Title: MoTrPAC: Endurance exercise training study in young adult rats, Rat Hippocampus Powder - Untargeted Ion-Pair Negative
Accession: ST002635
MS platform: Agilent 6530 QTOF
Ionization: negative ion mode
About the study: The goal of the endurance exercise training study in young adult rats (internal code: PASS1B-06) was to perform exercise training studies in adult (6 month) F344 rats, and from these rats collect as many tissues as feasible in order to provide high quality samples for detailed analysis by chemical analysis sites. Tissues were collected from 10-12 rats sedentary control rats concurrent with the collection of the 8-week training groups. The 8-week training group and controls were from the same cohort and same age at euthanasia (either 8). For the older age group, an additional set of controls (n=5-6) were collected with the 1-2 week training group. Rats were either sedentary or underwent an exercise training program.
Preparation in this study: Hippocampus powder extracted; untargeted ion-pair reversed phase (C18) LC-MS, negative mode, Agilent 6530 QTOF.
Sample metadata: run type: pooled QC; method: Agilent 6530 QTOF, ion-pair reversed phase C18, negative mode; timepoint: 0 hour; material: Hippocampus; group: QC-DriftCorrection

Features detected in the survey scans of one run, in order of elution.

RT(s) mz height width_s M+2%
825 875.053 1.6e3 9 -
825 792.045 1.5e3 26 -
825 835.569 1.5e3 7 -
825 862.067 1.5e3 20 -
825 752.043 1.5e3 12 -
825 698.041 1.4e3 10 -
825 846.064 1.4e3 11 -
825 890.058 1.4e3 13 -
825 894.072 1.2e3 18 -
825 922.067 1.1e3 19 -
825 941.061 1.0e3 10 -
826 525.342 3.5e3 7 -
826 995.657 2.5e3 5 -
826 788.060 1.8e3 19 -
826 804.048 1.7e3 32 -
826 829.044 1.6e3 6 -
826 997.661 1.5e3 4 -
826 778.042 1.5e3 9 -
826 836.060 1.4e3 54 -
826 758.050 1.4e3 31 -
826 925.646 1.2e3 4 -
826 633.023 1.2e3 11 -
826 890.072 1.2e3 10 -
826 832.592 1.1e3 5 -
826 906.070 1.1e3 19 -
826 882.060 1.0e3 14 -
827 719.031 2.2e3 32 -
827 822.062 1.8e3 23 -
827 804.526 1.7e3 6 -
827 774.048 1.5e3 20 -
827 845.047 1.4e3 16 -
827 804.061 1.4e3 20 -
827 863.069 1.4e3 10 -
827 599.008 1.2e3 12 -
827 914.067 1.2e3 21 -
827 793.522 1.1e3 5 -
827 732.033 1.0e3 10 -
828 796.497 2.0e3 8 -
828 806.053 2.0e3 20 -
828 729.039 1.7e3 9 -
828 802.047 1.4e3 17 -
828 841.049 1.4e3 20 -
828 813.062 1.3e3 8 -
828 703.026 1.3e3 12 -
828 893.047 1.3e3 14 -
828 768.056 1.3e3 11 -
828 567.390 1.1e3 5 -
828 656.051 1.0e3 11 -
828 917.070 9.7e2 11 -
828 912.056 9.7e2 9 -
829 769.039 1.6e3 12 -
829 683.025 1.4e3 10 -
829 898.064 1.3e3 37 -
829 872.051 1.2e3 11 -
830 401.899 3.0e3 65 -
830 231.944 1.7e3 64 -
830 677.031 1.5e3 16 -
830 472.257 1.4e3 12 -
830 680.019 1.4e3 13 -
830 760.044 1.4e3 17 -
830 726.028 1.3e3 16 -
830 850.061 1.3e3 7 -
830 867.071 1.1e3 7 -
830 928.065 1.0e3 11 -
830 631.021 1.0e3 10 -
831 854.052 1.7e3 8 -
831 850.072 1.5e3 18 -
831 722.043 1.4e3 14 -
831 874.064 1.4e3 17 -
831 840.054 1.4e3 18 -
831 777.045 1.4e3 12 -
831 832.058 1.3e3 16 -
831 904.066 1.3e3 16 -
831 551.328 1.3e3 8 -
831 742.034 1.3e3 9 -
831 778.052 1.2e3 10 -
831 682.017 1.0e3 14 -
832 496.309 2.0e3 25 -
832 287.122 1.7e3 4 -
832 730.049 1.5e3 16 -
832 848.062 1.3e3 19 -
832 794.045 1.3e3 18 -
832 866.070 1.3e3 8 -
832 857.039 1.1e3 9 -
832 1153.065 1.1e3 6 -
832 639.000 9.9e2 11 -
833 844.054 1.2e3 15 -
833 814.054 1.2e3 16 -
833 821.033 1.2e3 10 -
833 468.285 1.1e3 13 -
833 806.062 1.1e3 10 -
833 744.043 1.1e3 13 -
833 498.292 1.0e3 11 -
833 725.020 1.0e3 9 -
833 1095.056 1.0e3 11 -
833 936.064 1.0e3 9 -
834 740.046 1.7e3 25 -
834 792.052 1.3e3 13 -
834 705.026 1.3e3 10 -
834 869.064 1.3e3 16 -
834 778.042 1.3e3 14 -
834 808.058 1.2e3 8 -
834 494.333 1.2e3 7 -
834 514.362 1.2e3 5 -
834 749.038 1.1e3 7 -
834 1159.067 1.1e3 10 -
835 367.213 4.2e3 6 -
835 834.059 1.7e3 24 -
835 741.033 1.6e3 11 -
835 856.047 1.6e3 8 -
835 852.058 1.5e3 9 -
835 387.026 1.5e3 24 -
835 707.027 1.4e3 13 -
835 790.049 1.2e3 16 -
835 872.062 1.2e3 12 -
835 725.035 1.1e3 9 -
835 908.058 1.1e3 14 -
835 989.048 1.0e3 4 -
836 789.054 1.5e3 9 -
836 771.039 1.4e3 16 -
836 426.262 1.2e3 8 -
836 818.076 1.2e3 8 -
836 982.034 1.1e3 9 -
836 884.058 1.1e3 13 -
836 665.013 1.0e3 13 -
837 802.058 1.3e3 13 -
837 914.046 1.2e3 20 -
837 815.041 1.1e3 10 -
838 411.250 2.5e3 6 -
838 784.047 1.3e3 7 -
838 850.059 1.1e3 9 -
838 823.038 1.0e3 7 -
838 546.268 9.9e2 6 -
838 781.036 9.9e2 15 -
839 473.220 2.8e3 24 -
839 1149.055 1.6e3 12 -
839 1103.048 1.5e3 8 -
839 112.986 1.4e3 67 -
839 1153.044 1.4e3 9 -
839 678.009 1.2e3 10 -
839 907.033 1.0e3 8 -
840 834.046 1.3e3 11 -
840 792.038 1.1e3 8 -
840 920.057 1.1e3 9 -
840 903.038 9.8e2 8 -
841 782.039 1.1e3 6 -
841 687.009 9.7e2 6 -
842 484.278 2.5e3 18 -
842 1117.052 1.8e3 16 -
842 1179.067 1.7e3 6 -
842 1025.058 1.1e3 16 -
842 1017.060 1.0e3 18 -
842 795.013 9.9e2 14 -
843 486.876 2.3e3 50 -
843 1181.059 2.2e3 21 -
843 1071.038 1.4e3 11 -
843 1031.053 1.1e3 15 -
843 1021.036 1.0e3 7 -
843 973.036 9.8e2 6 -
843 820.054 9.7e2 15 -
844 1161.065 1.7e3 8 -
844 928.046 1.3e3 22 -
844 1051.049 1.2e3 31 -
844 757.024 1.2e3 14 -
844 949.046 1.1e3 29 -
844 1019.049 1.0e3 19 -
844 1124.053 9.9e2 6 -
845 656.831 2.9e3 76 -
845 389.309 2.5e3 21 -
845 1073.046 1.6e3 18 -
845 1144.068 1.6e3 12 -
845 1081.043 1.6e3 17 -
845 1047.038 1.5e3 21 -
845 1037.051 1.4e3 20 -
845 1186.056 1.2e3 10 -
846 1149.065 2.0e3 7 -
846 1179.053 1.8e3 9 -
846 1191.063 1.6e3 15 -
846 1159.053 1.6e3 13 -
846 1134.066 1.3e3 16 -
846 997.041 1.2e3 14 -
846 1032.063 1.2e3 20 -
846 1026.053 1.1e3 5 -
846 961.043 1.1e3 11 -
847 1166.695 3.9e3 24 -
847 468.283 2.3e3 9 -
847 1171.058 2.0e3 20 -
847 1083.046 1.8e3 14 -
847 1105.053 1.8e3 17 -
847 1131.056 1.7e3 21 -
847 1001.048 1.3e3 11 -
847 1003.042 1.3e3 22 -
847 995.042 1.3e3 16 -
847 1164.075 1.1e3 9 -
847 974.060 1.1e3 13 -
847 1162.079 1.1e3 8 -
847 1018.059 1.0e3 14 -
847 822.045 9.8e2 9 -
848 996.741 4.5e3 26 -
848 911.763 4.4e3 40 -
